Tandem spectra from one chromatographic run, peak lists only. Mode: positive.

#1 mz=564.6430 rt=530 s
<masses>564.6442 282.2788 310.3103 311.3128 283.2809 281.2972 327.3380 299.3030 309.3275 284.3355 312.3649 300.3095 562.6245</masses>
<heights>999 197 147 32 31 28 25 24 23 11 8 6 6</heights>

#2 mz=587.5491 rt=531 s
<masses>587.5472 558.0137 559.0226 586.0491 288.9999 475.9901 283.2852 280.2883 125.9941 280.2694 116.0831 125.0216 549.0580 573.3063 262.2426 538.0148 458.2662 393.9819 195.9083 389.4167 229.0330 179.1046 352.7979 356.4036 585.4363</masses>
<heights>999 261 68 49 48 41 37 33 32 32 31 31 31 31 30 30 29 28 28 27 26 25 25 25 25</heights>

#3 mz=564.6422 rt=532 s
<masses>564.6429 282.2797 310.3097 283.2808 299.3035 281.2954 311.3163 327.3378 309.3261 284.3310 300.3067 340.3932 312.3594 562.6288 328.3470 312.3232 256.2945 284.2918</masses>
<heights>999 209 187 53 42 39 38 31 20 9 8 8 8 7 6 6 6 6</heights>

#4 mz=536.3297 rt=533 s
<masses>309.1046 253.0423 365.1664 282.2792 499.2747 366.1690 310.1098 281.2966 421.2302 254.0441 283.2784 271.0558 299.3032 327.1158 300.3217 383.1801 284.3304 147.1193 328.1194 367.1732 284.2931 311.1068 311.2966 422.2284 477.2880 406.1923</masses>
<heights>999 915 907 707 206 197 152 145 131 117 116 113 84 74 73 71 54 48 46 44 36 35 31 28 22 21</heights>

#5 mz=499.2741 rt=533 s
<masses>499.2738 300.3270 301.3271 171.0140 164.0378 181.0522 235.0621 284.8118 413.9927 247.1301 185.1299 247.0588</masses>
<heights>999 122 94 56 24 23 23 22 22 21 18 18</heights>

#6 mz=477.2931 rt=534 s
<masses>253.0422 309.1056 271.0535 310.1106 365.1691 366.1718 254.0482 147.1181 177.0110 251.0493 327.1156 148.1247 475.3343 311.1220 121.1038 196.0236 253.1001 225.0430 340.3586</masses>
<heights>999 460 201 163 128 109 109 107 92 63 61 49 47 45 40 36 35 34 30</heights>

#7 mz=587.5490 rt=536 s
<masses>587.5494 558.0200 413.9738 586.0430 584.5781 419.2016 205.1658 318.0107 482.0886 458.8535 247.2029 337.1523 369.3371 193.0908 249.2530 162.9140</masses>
<heights>999 195 77 56 42 41 35 34 34 32 31 31 31 30 29 28</heights>

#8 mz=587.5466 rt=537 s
<masses>587.5500 586.0430 558.0115 413.9820 134.0199 334.9443 123.0402 348.2062 284.3323 557.9186 189.9614 371.9584 228.0299 350.9970 255.0634 284.8203 476.9859 256.2670 231.1331 349.9618 162.0175 329.9554 585.3268 156.1717 236.1302 355.3387 286.7995</masses>
<heights>999 68 65 28 27 26 25 25 24 23 22 22 22 22 22 21 21 21 21 21 20 20 20 19 19 19 19</heights>

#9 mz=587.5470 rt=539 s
<masses>587.5470 558.0187 283.2687 585.4474 559.0172 190.9035 416.9628 282.3151 450.7627 476.0078 585.6105 188.9086 278.2151 227.0583 533.2930 181.0994 419.1136 245.0712 352.8019 215.1231 286.8164 503.3692 263.2298 191.1799 311.2948 404.3302</masses>
<heights>999 111 52 40 34 33 31 30 30 30 30 30 28 27 27 27 26 26 24 24 23 23 22 22 22 22</heights>

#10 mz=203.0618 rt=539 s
<masses>203.0622 188.0439 163.0280 159.0893 170.0856 123.0819 190.1129 125.0049 156.0417 177.0640 187.0954 160.9323 145.0746 185.1039</masses>
<heights>999 177 72 68 68 67 67 63 63 63 62 59 51 51</heights>

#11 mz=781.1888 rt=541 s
<masses>781.1849 357.0693 355.0667 356.0684 299.0619 361.0312 184.0736 300.0622 167.0586 359.0275 225.0557 373.0790 362.0286 371.1000 374.0890 223.0612 285.0061 302.0562 360.0301 372.0934 358.0616 287.0089 287.9942 210.1432 363.0243 298.0810 207.9922 286.0134</masses>
<heights>999 135 124 101 99 94 91 82 64 60 52 52 49 44 44 42 40 39 36 35 32 31 29 29 26 26 26 25</heights>

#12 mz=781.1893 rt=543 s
<masses>781.1874 356.0710 355.0681 299.0634 360.0295 207.9991 167.0538 300.0567 359.0275 285.0101 357.0592 225.0574 184.0732 361.0218 301.0617 224.0644 431.0847 287.0211 303.0206 358.0582 359.0631 375.0790 226.0477 223.0583 227.0437 342.0185 374.0851 286.0052</masses>
<heights>999 193 189 127 115 106 105 96 93 91 82 76 75 74 73 67 65 60 53 49 49 45 44 44 43 40 38 35</heights>

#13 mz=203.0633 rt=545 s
<masses>203.0642 188.0416 163.0235 159.0650 159.0922 121.0549 165.0282 115.0561 103.0577 172.0746 107.0841 118.9418 165.9834 201.1122 170.0802 184.0741 163.0882</masses>
<heights>999 167 89 71 71 64 59 55 54 54 53 53 53 50 49 48 45</heights>

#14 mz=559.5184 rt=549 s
<masses>559.5123 311.2947 312.2970 284.2649 302.2502 121.0612 282.2735 496.0157 283.2685 197.1948 198.9418 256.2628 164.9264 203.1041 531.3137</masses>
<heights>999 80 80 78 66 66 63 54 50 48 46 46 44 44 44</heights>

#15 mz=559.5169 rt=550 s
<masses>559.5146 311.2911 107.9707 119.0889 557.3975 283.2514 222.9851 156.1004 190.0981 189.1194 421.0517 365.1203 288.1110 290.2718 557.5088 302.2603 284.2628 557.5760 236.0925 304.2712 499.4533</masses>
<heights>999 135 94 79 74 68 66 64 64 62 62 61 60 58 57 55 54 54 53 53 53</heights>

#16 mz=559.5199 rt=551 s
<masses>559.5181 311.2883 284.2579 254.2844 332.2355 312.2978 389.2396 284.2331 166.1662 387.2284 253.0933 340.3778 283.2679 240.2438 449.2610</masses>
<heights>999 107 68 64 57 49 49 48 46 45 43 41 40 39 39</heights>

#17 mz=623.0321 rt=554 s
<masses>540.0059 623.0320 477.9883 558.0163 475.9931 393.9688 620.7077 455.9870 413.9767 415.9724 331.9537 541.0103 351.9610 289.9420 457.9814 478.9876 287.9485 329.9584 291.9399 269.9383 353.9571 125.9933 373.9622 309.9519 391.9760 290.9294 311.9481 395.9660</masses>
<heights>999 788 360 351 256 217 174 172 147 142 119 113 92 78 74 70 55 54 53 51 50 48 46 45 43 42 39 39</heights>

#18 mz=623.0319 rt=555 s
<masses>540.0068 623.0334 477.9884 558.0179 393.9709 475.9938 455.9876 620.7048 413.9767 415.9709 331.9539 541.0107 457.9832 351.9616 289.9422 290.9254 353.9565 269.9391 287.9482 478.9895 311.9465 373.9620 333.9498 291.9368 329.9583 414.9695 559.0190 411.9797</masses>
<heights>999 905 414 347 240 218 202 202 186 163 131 113 83 77 67 54 50 49 48 48 46 44 43 39 38 37 36 36</heights>

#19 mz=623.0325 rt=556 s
<masses>540.0051 623.0308 477.9889 558.0170 393.9714 475.9937 455.9879 620.7056 413.9756 415.9727 331.9539 351.9591 541.0083 457.9855 289.9434 373.9614 269.9351 287.9500 395.9658 353.9533 291.9351 478.9832 559.0174 329.9581 290.9265 349.9611 494.0023 309.9505</masses>
<heights>999 793 390 335 245 226 192 173 156 131 126 122 105 80 75 48 46 45 45 44 43 43 42 41 39 38 35 35</heights>

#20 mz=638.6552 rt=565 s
<masses>310.3095 327.3355 309.3258 311.3148 593.5955 328.3333 594.6028 312.3103</masses>
<heights>999 409 262 241 70 56 47 26</heights>

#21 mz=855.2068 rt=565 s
<masses>855.2115 355.0702 357.0730 356.0712 361.0299 373.0891 299.0638 431.0878 359.0283 297.0835 371.1049 360.0275 429.0961 358.0700 285.0081 303.0234 615.5906 225.0500 301.0566 239.0953 616.5860 343.0186 372.1080 300.0563 362.0311 269.9973 415.0287 375.0757</masses>
<heights>999 251 162 149 126 109 103 97 97 84 74 73 69 59 55 55 54 53 44 44 44 37 37 34 34 29 28 27</heights>

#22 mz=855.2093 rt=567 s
<masses>855.2051 355.0702 357.0653 615.5762 299.0621 360.0259 359.0325 223.0698 356.0596 430.0871 432.0883 285.0129 305.0164 617.5836 167.0492 300.0765 303.0254 266.9909 361.0109 503.1062 301.0637 371.1058 429.0859 358.0648 298.0869 286.0161 384.9148 616.5920</masses>
<heights>999 296 276 239 188 188 179 140 140 132 117 112 109 102 99 93 81 75 69 65 64 62 60 59 58 55 55 55</heights>

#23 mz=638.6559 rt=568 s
<masses>310.3105 327.3356 309.3250 311.3122 593.5999 328.3374 594.5995 282.2791 636.6929 356.3847 312.3139 338.3436</masses>
<heights>999 348 274 157 95 69 43 24 22 22 20 20</heights>

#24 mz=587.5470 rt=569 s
<masses>587.5482 558.0104 309.3308 310.3086 327.3232 190.9013 284.2945 329.0410 476.0123 171.0774 334.3667 584.5541 586.0327 282.2824 585.4946</masses>
<heights>999 65 48 44 39 32 31 29 29 27 27 27 25 24 24</heights>

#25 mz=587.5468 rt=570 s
<masses>587.5494 310.3051 558.0081 340.3931 253.1419 125.1300 128.0783 585.5274 327.3357 340.3531 322.2854 261.2235 504.0572 233.1481 437.1952 179.0828 429.9978 501.3024</masses>
<heights>999 96 46 33 32 32 32 31 30 30 25 25 25 24 23 23 23 23</heights>

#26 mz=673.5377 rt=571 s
<masses>615.5821 616.5840 617.5767 616.5291 307.1537 671.4414 418.9914 262.2259 155.0125 317.2649 115.0853 187.0846 575.5534 154.9713 294.2694 575.5203 133.0976 201.1656 217.0265</masses>
<heights>999 583 137 111 65 64 62 61 59 57 54 52 51 49 48 48 46 46 45</heights>

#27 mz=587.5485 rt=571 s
<masses>587.5491 310.3078 558.0172 340.3866 140.0713 284.3285 173.0864 327.3340 352.3884 161.0551 417.1903 270.3055 291.2109 163.0740 190.0461 280.1758</masses>
<heights>999 146 68 59 51 49 38 36 35 33 33 31 29 28 28 28</heights>

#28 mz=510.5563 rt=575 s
<masses>508.5432 272.2908 254.2451 356.3889 282.2747 273.2979 256.2579 226.2156 310.3067 300.3210 284.2924 340.3933 357.3895 338.3821 469.3752 271.2759 283.2793 95.0873 508.4862 312.3157 300.3561 354.1474 284.3207 217.1107 354.3811 361.3054 170.2002 287.1740</masses>
<heights>999 515 361 269 265 162 138 102 100 100 94 94 88 87 83 74 70 66 66 61 57 53 52 49 48 47 46 46</heights>

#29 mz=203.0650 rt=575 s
<masses>203.0650 122.0697 159.0935 164.0913 188.0438 189.0917 153.9853 164.0230 117.0732 155.9748 156.1762 163.1045 185.0783 190.0773 169.0755 133.9827 201.1091</masses>
<heights>999 118 99 77 76 72 71 57 53 51 49 48 47 47 47 46 46</heights>

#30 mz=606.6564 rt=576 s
<masses>606.6603 296.3324 352.3889 267.2644 310.3065 309.3218 249.0110 590.6492 294.3157 323.3384 297.3436 299.3100 282.2962 327.3779 322.2827 234.9956 312.2809 275.1230 479.2667 271.3189 604.6582 147.1174 237.1875 437.2025 324.3358 281.2870 439.2063 139.0720</masses>
<heights>999 275 213 205 168 132 90 84 79 79 74 74 73 70 69 66 66 64 64 63 63 62 62 61 57 55 55 54</heights>

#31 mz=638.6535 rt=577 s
<masses>310.3102 327.3353 309.3269 311.3072 635.7015 593.6014 283.2641 328.3373 636.6904 300.3292 282.3130 424.4695 367.3766 595.1433 233.0055 635.5660 123.1249 268.9590 594.6024 407.4367 211.0162 495.3890 356.3849 296.3101 568.4722 329.3314 293.2106 397.2536</masses>
<heights>999 414 331 211 91 86 79 74 62 44 42 41 38 37 37 35 35 34 34 33 31 31 31 30 30 30 29 29</heights>

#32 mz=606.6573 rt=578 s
<masses>606.6557 323.3282 310.3076 282.3132 296.3285 299.3058 352.3945 369.3797 300.3208 283.3131 604.6658 282.2745 590.6442 341.3950 338.3867 413.1863 267.2816 328.3573 285.3279 326.3045 312.3172 588.6512 591.6681 294.3216 306.2914 324.2869 424.9524 465.1770</masses>
<heights>999 185 177 165 163 153 130 111 110 102 98 95 86 85 82 71 68 68 67 67 66 65 65 64 64 64 57 57</heights>

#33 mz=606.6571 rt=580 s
<masses>606.6629 352.3892 604.6779 282.3121 282.2873 310.3220 356.3763 296.3286 323.3306 324.3323 267.2634 298.2999 534.5909 338.3757 284.3332 354.3603 442.3561 245.0471 269.2746 591.6642 437.2077 586.5391 218.0885 589.5782 155.1017 382.3992 563.5334</masses>
<heights>999 242 134 130 114 98 90 80 77 71 69 69 66 61 60 59 59 56 55 55 54 54 53 53 52 51 51</heights>

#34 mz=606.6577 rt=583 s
<masses>606.6564 310.3104 323.3324 267.2709 604.6879 311.3076 327.3294 437.1807 590.6573 98.9873 296.3277 339.3283 326.3749 433.9747 327.3820 328.3820 268.2757 324.3373 199.0064 254.2432 280.9731 338.8360 479.2114</masses>
<heights>999 196 104 102 99 94 82 81 75 67 67 59 58 55 54 50 48 46 44 44 44 43 42</heights>

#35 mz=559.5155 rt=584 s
<masses>559.5153 283.2634 312.3020 487.2416 557.4042 203.1124 187.1458</masses>
<heights>999 76 71 50 48 41 40</heights>

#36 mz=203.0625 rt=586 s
<masses>203.0644 159.0919 188.0404 145.0906 189.0436 161.0698 201.1335 201.0472 120.0554 146.0630 151.9896 201.1116 118.0626 131.0722 160.0933 152.0658</masses>
<heights>999 140 139 100 98 73 72 65 64 59 59 58 56 49 48 44</heights>

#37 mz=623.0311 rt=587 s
<masses>540.0049 623.0305 620.7048 477.9899 558.0148 475.9908 393.9673 455.9858 413.9745 415.9721 541.0080 331.9540 351.9567 457.9841 289.9387 291.9363 287.9468 352.9474 300.3223 391.9709 559.0095 353.9529 333.9466 478.9876 349.9661 395.9695 290.9318 494.0006</masses>
<heights>999 997 555 428 359 273 252 242 199 195 182 141 117 95 78 66 65 65 63 61 55 54 52 52 50 49 49 45</heights>

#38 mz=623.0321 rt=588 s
<masses>540.0056 623.0341 620.7078 477.9899 475.9881 393.9701 558.0189 413.9755 455.9858 415.9707 541.0056 351.9593 291.9367 331.9538 289.9414 395.9664 457.9804 245.9369 300.3252 125.9926 287.9490 478.9865 353.9493 559.0202 269.9395 333.9482 329.9575 411.9774</masses>
<heights>999 858 526 393 268 256 236 210 202 151 137 116 90 90 83 75 71 71 66 63 62 55 55 53 53 51 46 43</heights>

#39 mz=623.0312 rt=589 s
<masses>540.0079 623.0330 620.7098 477.9894 558.0182 393.9706 475.9954 455.9854 541.0103 413.9744 415.9734 351.9583 331.9566 457.9821 269.9352 125.9918 289.9426 300.3258 333.9500 395.9663 292.9237 478.9981 414.9813 267.9424 373.9623 329.9625 456.9855 287.9483</masses>
<heights>999 896 524 455 298 273 255 205 173 161 127 99 94 79 66 61 60 57 55 52 50 49 47 46 44 43 43 41</heights>

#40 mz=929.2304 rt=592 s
<masses>929.2335 355.0719 360.0287 357.0702 358.0676 371.1038 359.0267 224.0641 373.0775 356.0712 223.0630 167.0557 299.0738 372.1019 375.0818 285.0115 447.1112 359.0637 430.0847 304.0260 300.0658 149.1400 429.0912 168.0549 287.0124 298.0894 118.0945 297.0856</masses>
<heights>999 387 316 270 237 210 207 193 185 171 159 157 134 130 121 105 104 97 97 94 93 90 82 77 73 70 64 60</heights>

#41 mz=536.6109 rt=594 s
<masses>536.6100 282.2790 300.3244 283.2761 281.2934 299.3040 284.3291 301.3344 354.8063 309.1043 256.2650 284.2868 137.1349 199.0207 311.3032 336.7979 533.2762 426.7940 495.3111 163.1510 398.9867 445.8169 366.1958 381.8096 258.2791 228.2595 415.7842 408.7976</masses>
<heights>999 881 474 205 200 106 56 43 40 33 31 28 25 25 25 25 25 24 24 23 23 23 22 20 19 19 19 18</heights>

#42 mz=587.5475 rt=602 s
<masses>587.5468 340.4003 205.0387 287.1086 162.9622 298.9118 174.9559 353.3655</masses>
<heights>999 66 60 43 38 37 36 36</heights>

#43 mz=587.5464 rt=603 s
<masses>587.5458 585.4824 321.1498 114.0291 322.3019 125.9880 159.1142 301.1944 583.6142</masses>
<heights>999 49 39 37 37 36 35 35 33</heights>

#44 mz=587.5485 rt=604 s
<masses>587.5546 283.2582 558.0147 340.4010 455.9899 175.1101 298.3121 469.4707 197.0859 284.3181 311.3098 277.0629 312.3017 457.2716</masses>
<heights>999 97 82 68 53 44 41 40 40 40 40 39 36 35</heights>

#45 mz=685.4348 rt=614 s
<masses>685.4359</masses>
<heights>999</heights>

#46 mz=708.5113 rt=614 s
<masses>495.2644 551.3268 607.3876 552.3289 663.4514 496.2722 608.3872 439.2059 553.3326 664.4587 440.2029 609.3995 665.4655 551.2522 497.2779 383.1370 439.1447 441.2028 363.1757 384.1387 300.3310 667.4685</masses>
<heights>999 846 700 408 365 281 257 215 122 118 82 61 46 37 32 26 24 24 23 21 20 20</heights>

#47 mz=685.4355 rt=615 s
<masses>685.4338 496.2749</masses>
<heights>999 5</heights>

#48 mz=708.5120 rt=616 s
<masses>551.3286 607.3891 495.2633 552.3312 663.4479 496.2664 608.3939 439.2041 664.4544 609.3920 553.3325 665.4537 497.2840 663.3777 300.3170 666.4702 440.1989 495.1706</masses>
<heights>999 749 706 339 333 267 227 201 148 59 59 52 25 25 25 25 23 22</heights>

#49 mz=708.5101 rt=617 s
<masses>495.2624 607.3890 551.3315 663.4562 439.2003 552.3334 608.3896 496.2773 664.4586 497.2641 553.3391 440.2159 609.3957 383.1326 384.1442 477.3531 496.2000 323.1743 147.1093 669.0125 705.5499 565.2468 154.1145 540.2476 307.1171</masses>
<heights>999 664 488 382 340 340 285 243 224 130 117 92 82 51 44 42 42 38 37 36 36 33 33 33 32</heights>

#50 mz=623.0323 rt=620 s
<masses>540.0043 623.0349 620.7076 477.9894 558.0139 393.9662 413.9755 415.9756 475.9981 289.9385 331.9537 455.9913 300.3283 621.4194 125.9917 373.9633 620.6426 541.0090 269.9370 291.9424 351.9572 333.9482 478.9886 311.9447 245.9324 559.0154 353.9642 274.9299</masses>
<heights>999 986 961 458 292 262 196 163 163 146 137 135 118 118 116 107 93 93 88 82 81 79 74 72 69 69 68 66</heights>

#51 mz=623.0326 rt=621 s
<masses>540.0017 620.7059 623.0308 477.9857 558.0137 455.9901 475.9923 393.9717 300.3244 415.9666 413.9776 331.9552 287.9474 351.9546 248.9763 541.0055 329.9600 332.9409 391.9700 289.9394 247.9359 411.9784 457.9815 291.9345 290.9310 416.9633 373.9751 349.9611</masses>
<heights>999 982 809 368 302 238 183 183 107 100 83 72 64 63 62 57 52 52 49 48 48 44 43 41 40 40 39 39</heights>

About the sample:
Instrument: maXis
Run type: standard
Method: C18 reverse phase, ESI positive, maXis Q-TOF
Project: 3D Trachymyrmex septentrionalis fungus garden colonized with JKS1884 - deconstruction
